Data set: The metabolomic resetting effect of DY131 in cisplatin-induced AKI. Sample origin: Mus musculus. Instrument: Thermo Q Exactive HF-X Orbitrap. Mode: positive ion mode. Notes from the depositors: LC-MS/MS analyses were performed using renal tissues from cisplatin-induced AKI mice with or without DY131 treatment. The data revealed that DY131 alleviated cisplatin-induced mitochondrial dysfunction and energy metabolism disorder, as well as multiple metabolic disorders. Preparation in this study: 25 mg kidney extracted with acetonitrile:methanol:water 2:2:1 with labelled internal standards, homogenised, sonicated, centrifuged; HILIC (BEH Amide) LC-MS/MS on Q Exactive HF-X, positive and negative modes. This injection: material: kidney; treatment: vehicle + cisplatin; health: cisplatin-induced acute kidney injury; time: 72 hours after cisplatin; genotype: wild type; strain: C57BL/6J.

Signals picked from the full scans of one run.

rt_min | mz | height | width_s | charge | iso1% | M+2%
5.62 | 150.9 | 9.4e4 | 5 | - | - | -
5.62 | 123.9 | 7.7e4 | 7 | - | - | -
5.62 | 206.1 | 7.1e4 | 5 | - | - | -
5.64 | 392.9 | 3.1e5 | 8 | - | - | -
5.64 | 388.9 | 1.3e5 | 5 | - | - | -
5.64 | 194.9 | 1.0e5 | 8 | - | - | -
5.65 | 294.9 | 3.2e5 | 11 | - | - | -
5.65 | 330.8 | 2.4e5 | 8 | - | - | -
5.65 | 140.0 | 2.3e5 | 5 | - | - | -
5.65 | 274.9 | 1.5e5 | 8 | - | - | -
5.65 | 412.8 | 1.4e5 | 4 | - | - | -
5.67 | 218.9 | 2.7e5 | 10 | - | - | -
5.67 | 314.8 | 2.1e5 | 6 | - | - | -
5.67 | 242.1 | 1.5e5 | 3 | - | - | -
5.67 | 203.2 | 1.1e5 | 3 | - | - | -
5.69 | 160.9 | 2.7e5 | 11 | - | - | -
5.69 | 370.8 | 1.0e5 | 5 | - | - | -
5.69 | 167.1 | 8.3e4 | 21 | - | - | -
5.69 | 232.8 | 6.9e4 | 5 | - | - | -
5.69 | 452.7 | 6.1e4 | 3 | - | - | -
5.69 | 162.9 | 3.8e4 | 8 | - | - | -
5.69 | 227.0 | 3.4e4 | 4 | - | - | -
5.70 | 139.1 | 4.3e4 | 26 | - | - | -
5.70 | 201.1 | 3.8e4 | 5 | - | - | -
5.70 | 298.8 | 3.2e4 | 7 | - | - | -
5.70 | 79.0 | 2.2e4 | 9 | - | - | -
5.72 | 241.1 | 1.0e5 | 4 | - | - | -
5.72 | 164.1 | 7.7e4 | 4 | - | - | -
5.72 | 159.1 | 6.9e4 | 10 | - | - | -
5.72 | 191.1 | 6.1e4 | 3 | - | - | -
5.73 | 127.1 | 2.3e5 | 27 | - | - | -
5.73 | 108.1 | 4.2e4 | 6 | - | - | -
5.73 | 279.2 | 4.2e4 | 7 | - | - | -
5.73 | 236.1 | 3.4e4 | 18 | - | - | -
5.73 | 115.1 | 3.3e4 | 7 | - | - | -
5.73 | 149.1 | 2.9e4 | 7 | - | - | -
5.73 | 183.1 | 2.0e4 | 7 | - | - | -
5.75 | 158.1 | 6.6e4 | 8 | - | - | -
5.75 | 199.0 | 5.5e4 | 28 | - | - | -
5.76 | 241.2 | 1.2e5 | 7 | - | - | -
5.76 | 239.1 | 3.4e4 | 8 | - | - | -
5.76 | 308.2 | 1.7e4 | 9 | - | - | -
5.78 | 270.2 | 9.2e4 | 4 | - | - | -
5.78 | 188.1 | 6.6e4 | 9 | - | - | -
5.78 | 129.1 | 5.2e4 | 17 | - | - | -
5.78 | 72.1 | 1.4e4 | 7 | - | - | -
5.79 | 229.2 | 2.0e5 | 7 | - | - | -
5.79 | 171.1 | 1.0e5 | 30 | - | - | -
5.79 | 197.1 | 9.1e4 | 5 | - | - | -
5.79 | 142.1 | 2.5e4 | 23 | - | - | -
5.81 | 157.1 | 1.7e5 | 23 | - | - | -
5.81 | 217.1 | 1.3e5 | 7 | - | - | -
5.81 | 310.1 | 4.8e4 | 25 | - | - | -
5.81 | 325.1 | 3.6e4 | 5 | - | - | -
5.81 | 163.0 | 3.2e4 | 11 | - | - | -
5.83 | 268.0 | 2.4e5 | 4 | 1 | 23 | -
5.83 | 256.1 | 1.9e5 | 12 | - | - | -
5.83 | 177.1 | 8.6e4 | 4 | - | - | -
5.83 | 166.1 | 6.5e4 | 15 | - | - | -
5.83 | 213.0 | 2.9e4 | 11 | - | - | -
5.84 | 175.0 | 4.7e4 | 21 | - | - | -
5.84 | 193.2 | 2.8e4 | 7 | - | - | -
5.84 | 196.0 | 2.1e4 | 22 | - | - | -
5.86 | 290.1 | 2.6e4 | 4 | - | - | -
5.87 | 84.1 | 3.0e5 | 5 | - | - | -
5.87 | 169.3 | 2.1e5 | 4 | - | - | -
5.87 | 159.2 | 2.0e5 | 5 | - | - | -
5.87 | 257.1 | 8.4e4 | 7 | - | - | -
5.87 | 419.3 | 3.1e4 | 20 | - | - | -
5.89 | 228.1 | 2.6e5 | 5 | - | - | -
5.89 | 113.1 | 8.7e4 | 14 | - | - | -
5.89 | 195.0 | 4.0e4 | 7 | - | - | -
5.89 | 320.2 | 2.7e4 | 6 | - | - | -
5.89 | 457.2 | 2.2e4 | 7 | - | - | -
5.90 | 148.0 | 3.6e5 | 12 | - | - | -
5.90 | 200.1 | 3.0e5 | 4 | - | - | -
5.90 | 117.1 | 2.0e5 | 5 | - | - | -
5.90 | 100.1 | 1.4e5 | 24 | - | - | -
5.90 | 267.1 | 1.2e5 | 5 | - | - | -
5.90 | 225.2 | 3.9e4 | 13 | - | - | -
5.90 | 261.1 | 3.2e4 | 10 | - | - | -
5.90 | 308.2 | 1.7e4 | 15 | - | - | -
5.92 | 145.1 | 7.4e4 | 27 | - | - | -
5.92 | 74.1 | 3.4e4 | 15 | - | - | -
5.92 | 72.1 | 1.7e4 | 4 | - | - | -
5.92 | 75.1 | 1.4e4 | 15 | - | - | -
5.94 | 186.1 | 3.8e5 | 6 | - | - | -
5.94 | 90.1 | 2.2e5 | 6 | - | - | -
5.94 | 143.1 | 1.3e5 | 10 | - | - | -
5.94 | 207.1 | 8.6e4 | 4 | - | - | -
5.94 | 168.1 | 7.8e4 | 14 | - | - | -
5.94 | 216.1 | 6.8e4 | 3 | - | - | -
5.94 | 179.1 | 2.0e4 | 10 | - | - | -
5.95 | 141.1 | 2.3e5 | 25 | - | - | -
5.95 | 97.1 | 1.8e5 | 15 | - | - | -
5.95 | 105.1 | 1.7e5 | 8 | - | - | -
5.95 | 124.1 | 1.1e5 | 14 | - | - | -
5.95 | 96.1 | 7.9e4 | 30 | - | - | -
5.95 | 237.2 | 5.4e4 | 16 | - | - | -
5.95 | 252.1 | 3.0e4 | 9 | - | - | -
